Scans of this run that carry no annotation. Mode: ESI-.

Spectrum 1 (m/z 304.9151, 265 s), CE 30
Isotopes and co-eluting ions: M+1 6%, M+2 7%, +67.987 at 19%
51.495 <10>  54.757 <13>  56.316 <11>  61.877 <12>  66.454 <11>  146.962 <40>  174.956 <100>  245.431 <11>

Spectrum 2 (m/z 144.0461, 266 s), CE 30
99.926 <100>  137.835 <7>  144.046 <52>

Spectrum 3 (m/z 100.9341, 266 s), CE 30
57.035 <9>  59.014 <16>  73.030 <40>  100.934 <100>

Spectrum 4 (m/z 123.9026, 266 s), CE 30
53.924 <9>  54.926 <8>  94.030 <15>  123.903 <100>

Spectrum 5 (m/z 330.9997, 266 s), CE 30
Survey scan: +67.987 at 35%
69.095 <98>  181.927 <85>  284.993 <99>  329.247 <100>

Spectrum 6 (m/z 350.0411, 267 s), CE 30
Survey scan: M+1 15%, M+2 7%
53.434 <86>  61.119 <98>  129.290 <100>  200.068 <80>

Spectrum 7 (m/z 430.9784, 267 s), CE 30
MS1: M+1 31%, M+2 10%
116.929 <100>  184.938 <26>  269.119 <26>  274.307 <25>

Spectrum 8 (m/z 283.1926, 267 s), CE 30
64.958 <24>  283.193 <100>

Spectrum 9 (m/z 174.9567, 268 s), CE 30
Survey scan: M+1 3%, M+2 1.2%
44.998 <20>  112.049 <2>  118.967 <9>  130.060 <3>  146.962 <100>  156.945 <2>  174.957 <8>

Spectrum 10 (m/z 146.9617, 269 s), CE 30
44.999 <54>  51.563 <28>  60.428 <27>  76.935 <35>  81.152 <27>  115.381 <26>  118.967 <100>

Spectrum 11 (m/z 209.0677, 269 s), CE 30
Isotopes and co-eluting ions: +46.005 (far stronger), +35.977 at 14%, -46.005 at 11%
63.185 <32>  76.970 <63>  147.691 <33>  150.718 <34>  166.362 <31>  191.058 <43>  193.274 <33>  209.069 <100>

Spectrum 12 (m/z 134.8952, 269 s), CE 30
134.048 <6>  134.868 <5>  134.895 <100>  135.032 <2>  135.046 <1>

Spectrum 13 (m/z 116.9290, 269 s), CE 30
73.030 <1>  99.926 <2>  116.929 <100>

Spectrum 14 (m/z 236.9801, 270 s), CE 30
55.999 <21>  64.489 <23>  201.312 <22>  236.980 <100>

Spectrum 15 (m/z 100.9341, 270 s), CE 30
57.035 <6>  59.014 <11>  73.030 <26>  100.934 <100>

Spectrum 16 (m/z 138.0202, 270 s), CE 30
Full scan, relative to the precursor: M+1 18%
122.857 <8>  138.020 <100>

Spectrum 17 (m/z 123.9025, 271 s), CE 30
80.256 <9>  94.030 <10>  123.903 <100>

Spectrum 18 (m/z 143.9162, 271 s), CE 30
63.067 <5>  99.926 <100>  100.934 <7>  143.916 <23>

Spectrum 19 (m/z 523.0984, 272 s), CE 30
134.626 <46>  135.614 <44>  149.734 <49>  166.682 <45>  319.060 <100>  339.065 <63>

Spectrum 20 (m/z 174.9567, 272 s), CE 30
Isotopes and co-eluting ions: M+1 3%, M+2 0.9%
44.998 <20>  85.030 <1>  112.049 <3>  118.967 <8>  130.024 <1>  130.060 <3>  146.962 <100>  156.946 <1>  174.957 <8>

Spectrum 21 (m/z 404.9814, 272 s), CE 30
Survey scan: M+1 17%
63.403 <75>  72.801 <100>  85.031 <72>  94.364 <74>  134.391 <75>  175.848 <82>  271.334 <79>

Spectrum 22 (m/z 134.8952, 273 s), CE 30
134.048 <4>  134.868 <5>  134.895 <100>  134.922 <1>  134.939 <1>  135.032 <2>  135.046 <1>

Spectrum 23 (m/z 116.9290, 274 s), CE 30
73.030 <1>  99.926 <2>  116.929 <100>

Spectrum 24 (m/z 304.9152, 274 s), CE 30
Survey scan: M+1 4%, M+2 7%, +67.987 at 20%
98.429 <11>  110.149 <10>  146.962 <27>  170.287 <11>  174.957 <100>

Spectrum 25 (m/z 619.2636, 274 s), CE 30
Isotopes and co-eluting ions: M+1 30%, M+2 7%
85.030 <70>  97.280 <28>  103.041 <100>  164.399 <24>

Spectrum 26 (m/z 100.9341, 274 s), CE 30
55.019 <1>  57.035 <4>  59.014 <7>  73.030 <20>  100.934 <100>

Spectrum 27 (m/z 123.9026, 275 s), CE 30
75.076 <8>  94.030 <9>  123.903 <100>

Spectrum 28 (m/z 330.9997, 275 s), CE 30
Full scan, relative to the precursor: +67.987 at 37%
55.036 <73>  55.510 <74>  57.491 <73>  62.233 <63>  63.265 <66>  69.228 <75>  78.608 <67>  100.342 <79>  284.996 <100>  331.003 <76>

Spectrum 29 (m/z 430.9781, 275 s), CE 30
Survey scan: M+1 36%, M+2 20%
116.929 <100>  149.909 <23>  194.906 <41>  230.005 <22>  308.993 <25>  311.093 <21>  314.968 <17>  379.313 <19>  416.897 <18>

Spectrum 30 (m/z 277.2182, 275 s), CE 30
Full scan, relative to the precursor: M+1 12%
51.377 <22>  277.220 <100>

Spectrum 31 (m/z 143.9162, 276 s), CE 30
60.017 <1>  71.014 <1>  99.009 <1>  99.926 <100>  100.077 <1>  100.926 <2>  100.934 <9>  143.916 <31>

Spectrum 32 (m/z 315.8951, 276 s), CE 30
52.098 <15>  83.190 <12>  116.929 <100>  143.344 <14>  144.682 <12>  194.908 <22>  215.580 <13>

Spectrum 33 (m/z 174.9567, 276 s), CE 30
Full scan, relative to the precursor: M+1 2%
44.998 <20>  59.014 <1>  112.049 <3>  118.967 <8>  130.023 <1>  130.060 <2>  146.962 <100>  174.957 <9>

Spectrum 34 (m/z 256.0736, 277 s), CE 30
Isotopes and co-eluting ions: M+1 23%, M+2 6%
60.936 <80>  169.161 <86>  245.038 <100>

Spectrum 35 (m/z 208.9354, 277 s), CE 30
76.971 <77>  115.155 <38>  117.149 <38>  191.057 <100>

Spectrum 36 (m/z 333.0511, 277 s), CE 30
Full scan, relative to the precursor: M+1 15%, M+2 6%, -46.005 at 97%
61.388 <39>  63.637 <36>  74.581 <35>  110.906 <34>  139.168 <35>  154.948 <100>  172.768 <36>

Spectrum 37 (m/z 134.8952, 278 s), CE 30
99.926 <1>  134.895 <100>

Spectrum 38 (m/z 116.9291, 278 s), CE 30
73.030 <1>  99.926 <2>  116.929 <100>

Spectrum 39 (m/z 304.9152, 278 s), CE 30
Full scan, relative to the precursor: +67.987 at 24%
55.569 <9>  57.120 <9>  68.359 <12>  74.795 <10>  101.578 <11>  111.988 <10>  146.962 <23>  174.957 <100>  227.609 <10>

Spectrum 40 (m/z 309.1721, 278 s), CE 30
100.934 <8>  179.108 <23>  244.941 <11>  246.956 <85>  247.958 <13>  262.156 <8>  262.953 <50>  264.968 <31>  272.973 <30>  279.954 <100>  279.989 <10>  280.956 <18>  290.982 <66>  291.988 <11>

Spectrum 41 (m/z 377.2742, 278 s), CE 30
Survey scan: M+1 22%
76.790 <73>  92.783 <66>  103.782 <66>  116.930 <100>  180.461 <65>

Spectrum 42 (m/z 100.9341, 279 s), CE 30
57.035 <3>  59.014 <5>  73.030 <16>  100.934 <100>

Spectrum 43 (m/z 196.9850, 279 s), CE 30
97.920 <11>  99.049 <10>  100.027 <10>  130.992 <15>  177.895 <54>  178.894 <100>  192.078 <10>  196.986 <41>

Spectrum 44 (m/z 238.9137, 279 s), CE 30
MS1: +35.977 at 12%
52.884 <56>  53.709 <61>  61.192 <49>  116.929 <86>  117.806 <47>  194.907 <100>  196.790 <46>

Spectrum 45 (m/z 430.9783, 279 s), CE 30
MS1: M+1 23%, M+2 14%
57.930 <15>  116.929 <100>  194.907 <42>  308.993 <18>

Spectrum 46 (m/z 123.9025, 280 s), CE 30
55.958 <6>  71.034 <6>  89.959 <6>  94.031 <11>  97.990 <7>  107.947 <6>  123.903 <100>

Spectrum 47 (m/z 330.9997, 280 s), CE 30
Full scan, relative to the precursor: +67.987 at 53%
88.321 <61>  99.188 <61>  99.589 <65>  126.666 <66>  136.816 <62>  239.094 <75>  262.907 <64>  330.998 <100>

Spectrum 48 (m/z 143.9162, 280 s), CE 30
71.014 <2>  99.926 <100>  100.077 <2>  100.927 <3>  100.934 <8>  143.916 <27>

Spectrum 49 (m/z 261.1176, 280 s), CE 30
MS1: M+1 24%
51.935 <88>  52.392 <84>  55.847 <76>  70.420 <100>  72.213 <84>  158.593 <80>  251.665 <88>

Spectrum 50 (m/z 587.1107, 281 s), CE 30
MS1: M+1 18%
66.043 <62>  189.166 <69>  197.992 <62>  278.713 <64>  363.066 <100>  387.721 <68>  403.080 <99>

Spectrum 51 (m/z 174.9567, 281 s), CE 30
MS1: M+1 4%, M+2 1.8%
44.998 <21>  85.030 <1>  111.046 <1>  112.049 <3>  118.967 <9>  130.060 <4>  146.055 <1>  146.962 <100>  174.957 <9>

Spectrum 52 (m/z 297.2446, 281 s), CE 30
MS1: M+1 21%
87.075 <20>  297.244 <100>

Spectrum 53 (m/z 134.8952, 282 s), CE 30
134.048 <3>  134.868 <4>  134.895 <100>  134.922 <1>  134.940 <1>  135.032 <1>  135.046 <1>

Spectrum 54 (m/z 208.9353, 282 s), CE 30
76.971 <100>  92.908 <31>  136.989 <38>  166.969 <36>  179.114 <35>  191.058 <42>

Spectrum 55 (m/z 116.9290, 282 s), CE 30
73.030 <1>  99.926 <2>  116.929 <100>

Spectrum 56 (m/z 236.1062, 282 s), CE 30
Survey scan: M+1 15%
50.468 <6>  54.730 <6>  56.857 <6>  58.358 <7>  85.611 <7>  117.444 <6>  133.810 <7>  192.117 <22>  236.106 <100>

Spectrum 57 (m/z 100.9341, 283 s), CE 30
57.035 <3>  59.014 <5>  73.030 <14>  100.934 <100>

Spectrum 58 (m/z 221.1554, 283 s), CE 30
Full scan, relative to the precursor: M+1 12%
56.075 <2>  221.156 <100>

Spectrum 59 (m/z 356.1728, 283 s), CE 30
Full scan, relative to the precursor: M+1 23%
61.989 <100>  109.139 <79>  127.867 <93>  130.951 <91>  201.984 <91>  335.221 <86>

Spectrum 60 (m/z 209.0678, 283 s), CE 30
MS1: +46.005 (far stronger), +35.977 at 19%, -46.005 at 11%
76.971 <35>  102.336 <18>  175.657 <18>  191.058 <43>  209.069 <100>

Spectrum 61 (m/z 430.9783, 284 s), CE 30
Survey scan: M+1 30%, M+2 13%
79.910 <12>  90.041 <12>  109.034 <11>  116.929 <100>  194.908 <38>  203.103 <12>  308.993 <22>  338.390 <12>  408.881 <13>

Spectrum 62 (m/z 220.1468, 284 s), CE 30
56.914 <9>  156.985 <11>  215.758 <11>  220.148 <100>

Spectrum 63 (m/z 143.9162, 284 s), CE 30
90.012 <6>  99.926 <100>  100.934 <11>  143.916 <25>

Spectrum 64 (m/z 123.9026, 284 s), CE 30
43.069 <6>  94.030 <7>  123.903 <100>

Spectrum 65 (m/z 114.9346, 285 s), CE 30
71.015 <4>  97.932 <4>  114.935 <100>

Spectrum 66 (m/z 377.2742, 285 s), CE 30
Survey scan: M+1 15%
88.864 <91>  139.014 <100>  309.267 <86>  355.970 <84>

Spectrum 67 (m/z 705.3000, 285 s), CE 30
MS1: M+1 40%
74.139 <21>  85.030 <82>  103.041 <100>

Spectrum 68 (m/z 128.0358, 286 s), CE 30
58.441 <21>  75.750 <24>  91.445 <22>  128.036 <100>

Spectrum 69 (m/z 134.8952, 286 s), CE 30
72.045 <1>  134.895 <100>

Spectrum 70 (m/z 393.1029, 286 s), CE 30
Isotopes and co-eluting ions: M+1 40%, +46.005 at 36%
61.395 <87>  118.863 <99>  226.541 <100>

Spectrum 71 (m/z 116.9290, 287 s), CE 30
73.030 <1>  99.926 <2>  116.929 <100>

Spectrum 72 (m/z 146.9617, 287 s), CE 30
44.998 <53>  45.045 <21>  74.946 <21>  84.993 <27>  102.934 <34>  118.967 <100>

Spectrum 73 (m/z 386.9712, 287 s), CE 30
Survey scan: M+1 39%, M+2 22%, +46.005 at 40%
54.436 <45>  67.265 <40>  103.274 <44>  116.929 <100>  117.865 <40>  119.253 <42>  138.728 <41>  274.583 <52>  324.934 <48>

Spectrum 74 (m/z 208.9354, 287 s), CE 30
76.970 <50>  191.057 <100>  196.957 <36>

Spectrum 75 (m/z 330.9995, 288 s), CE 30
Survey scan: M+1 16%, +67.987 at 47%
284.995 <100>

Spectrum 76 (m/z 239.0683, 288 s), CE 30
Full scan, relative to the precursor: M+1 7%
116.929 <12>  118.928 <6>  158.927 <6>  194.907 <18>  195.909 <7>  239.069 <100>

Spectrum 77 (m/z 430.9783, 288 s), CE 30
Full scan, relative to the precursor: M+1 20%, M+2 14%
51.033 <2>  85.931 <2>  116.929 <100>  117.929 <4>  161.020 <2>  162.918 <3>  178.912 <6>  194.906 <31>  308.993 <14>  317.230 <2>  383.928 <5>  386.977 <2>  413.185 <2>

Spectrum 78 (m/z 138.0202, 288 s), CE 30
92.985 <11>  138.020 <100>

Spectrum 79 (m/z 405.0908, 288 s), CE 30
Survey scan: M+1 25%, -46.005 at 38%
68.880 <73>  110.113 <66>  116.886 <81>  269.038 <100>

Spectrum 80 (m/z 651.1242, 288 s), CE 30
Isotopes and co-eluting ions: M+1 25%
72.922 <45>  387.064 <53>  407.073 <66>  427.069 <71>  447.084 <100>  565.376 <60>

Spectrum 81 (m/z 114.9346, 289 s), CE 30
68.856 <3>  71.014 <4>  114.935 <100>

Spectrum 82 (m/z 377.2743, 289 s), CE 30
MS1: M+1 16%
56.897 <83>  61.001 <73>  361.123 <100>  370.077 <86>  373.803 <87>

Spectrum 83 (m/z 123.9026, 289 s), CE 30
79.925 <6>  94.030 <9>  117.147 <6>  123.903 <100>

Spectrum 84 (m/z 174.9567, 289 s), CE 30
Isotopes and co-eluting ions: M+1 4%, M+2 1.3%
44.998 <22>  85.030 <1>  86.033 <2>  112.049 <3>  118.967 <8>  130.024 <1>  130.060 <4>  146.962 <100>  174.957 <9>

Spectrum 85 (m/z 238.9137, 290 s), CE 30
85.100 <35>  116.930 <79>  194.906 <100>

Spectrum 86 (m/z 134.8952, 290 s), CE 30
134.048 <3>  134.868 <5>  134.895 <100>  134.922 <1>  134.940 <1>  135.032 <1>  135.046 <1>

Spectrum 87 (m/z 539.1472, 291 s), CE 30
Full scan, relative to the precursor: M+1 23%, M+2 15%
66.074 <45>  80.966 <65>  129.129 <56>  156.866 <47>  175.864 <44>  210.823 <49>  213.096 <100>  269.157 <47>  351.259 <93>

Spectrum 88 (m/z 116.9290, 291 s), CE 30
73.030 <1>  99.926 <2>  116.929 <100>

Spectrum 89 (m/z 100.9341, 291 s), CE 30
59.014 <3>  73.030 <7>  95.116 <1>  100.934 <100>

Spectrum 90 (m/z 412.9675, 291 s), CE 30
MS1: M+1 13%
53.732 <96>  92.181 <100>  110.113 <94>  202.484 <81>

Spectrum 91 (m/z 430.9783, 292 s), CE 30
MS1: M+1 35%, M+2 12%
53.983 <2>  116.929 <100>  117.929 <7>  162.918 <4>  177.904 <3>  178.912 <9>  194.907 <28>  195.906 <3>  308.993 <15>  412.969 <3>  413.185 <3>

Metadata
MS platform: Thermo Orbitrap Exploris 120
Strain: isolate A40
Group: psychrophile
Method: negative ion mode
Treatment: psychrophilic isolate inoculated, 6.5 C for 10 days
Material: sterilized milk culture
Run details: chromatography: Reversed phase; ACQUITY UPLC HSS T3 (150 x 2.1mm,1.8um)
Title: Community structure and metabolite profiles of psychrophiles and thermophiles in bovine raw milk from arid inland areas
